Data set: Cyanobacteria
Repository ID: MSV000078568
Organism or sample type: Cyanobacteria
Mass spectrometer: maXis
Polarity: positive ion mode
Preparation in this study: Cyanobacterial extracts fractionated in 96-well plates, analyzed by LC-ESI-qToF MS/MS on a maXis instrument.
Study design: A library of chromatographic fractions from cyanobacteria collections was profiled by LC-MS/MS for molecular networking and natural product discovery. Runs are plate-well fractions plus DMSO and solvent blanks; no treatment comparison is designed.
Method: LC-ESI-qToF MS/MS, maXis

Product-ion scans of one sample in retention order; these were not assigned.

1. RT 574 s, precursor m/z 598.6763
strong (>30%): 596.3874 595.3878 595.9191 389.0710 554.3829 206.1640 133.0853 447.8943 566.8731 197.9798 222.1513 158.9647 381.2290 383.2457 226.9513 298.9782 245.1006 377.2827

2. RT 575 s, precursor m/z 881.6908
strong (>30%): 471.1039 473.1042
medium (5-30%): 172.1149 475.0983 474.1079 472.1081 265.9615 226.9495 647.3565 764.8248 615.3776
weak (<5%): 545.8504 288.0510 809.5206 128.1468 216.9248 319.2104 320.8654

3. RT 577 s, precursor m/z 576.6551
strong (>30%): 249.1444 574.3987 529.3850 289.1806 573.8986 357.2400 288.2000 459.3446 248.1772 530.3918
medium (5-30%): 460.3437 541.3181 442.8640 95.0828 183.2135 262.1861 359.3005 134.0877

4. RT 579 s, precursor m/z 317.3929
strong (>30%): 315.2254
medium (5-30%): 277.2144 160.1332 75.0693 259.2180 292.1715 315.1046 237.1488 315.3420 228.9757 311.1994 208.1197 227.9082 314.2145 283.2057 315.1531

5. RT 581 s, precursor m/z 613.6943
strong (>30%): 353.2076 567.3979
medium (5-30%): 569.4044 568.4058 383.2470 354.2137 381.2398 382.2538 311.1775 297.1886 158.9622 134.0694 224.1574 302.1964 210.0299 387.2796 214.1383 423.2642

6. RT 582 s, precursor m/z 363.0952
strong (>30%): 303.2305 226.9544 341.1757 159.1151 147.1170 133.1022 158.9632 175.1462 304.2335 173.1302
medium (5-30%): 119.0849 161.1325 243.2088 135.1144 285.2199 342.1801 233.1522 148.1193

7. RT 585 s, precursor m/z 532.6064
strong (>30%): 329.2422 232.1407 529.3356 192.1510 529.8147 187.0392 365.2816 385.2556 530.3690 205.1178 264.9327 529.3833 194.1584 387.2889 516.2197 179.0773 432.3490 175.1297

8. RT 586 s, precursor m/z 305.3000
strong (>30%): 303.2314 303.1919 267.1622 135.1178 209.1696 139.1061 303.1387 189.1649 133.0973 158.9654 183.1174 305.3045 105.0674 302.7825 303.1027

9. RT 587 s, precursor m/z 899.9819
strong (>30%): 363.1895 226.9497 229.1195 295.1295 377.2184 395.2561 297.1805 397.2382 473.2722 599.3733 285.1823 760.8271 463.2493 431.2477 896.5317 246.1174 531.3043 243.0997

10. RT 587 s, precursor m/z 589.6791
strong (>30%): 329.2079 543.4017 330.2087
medium (5-30%): 544.4048 358.2449 331.2191 357.2411 541.3867 359.2536 289.2080 287.1983 376.2414 554.8791 545.4064 256.1785 284.0947 233.1530 289.1809

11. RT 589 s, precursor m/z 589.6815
strong (>30%): 543.4027 329.2091 544.4058
medium (5-30%): 357.2397 330.2122 358.2436 359.2549 545.4116 287.1967 289.1783
weak (<5%): 287.1572 253.1411 501.3523 331.2142 237.1444 360.2549 393.2930 261.1788

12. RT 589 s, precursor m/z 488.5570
strong (>30%): 329.2097 485.2881 330.2156 375.2211 486.3576
medium (5-30%): 298.2025 331.1872 261.1768 317.1604 360.2495 137.1001 201.9361 433.3218 175.0928 223.0902 471.7943 177.1126 260.1746
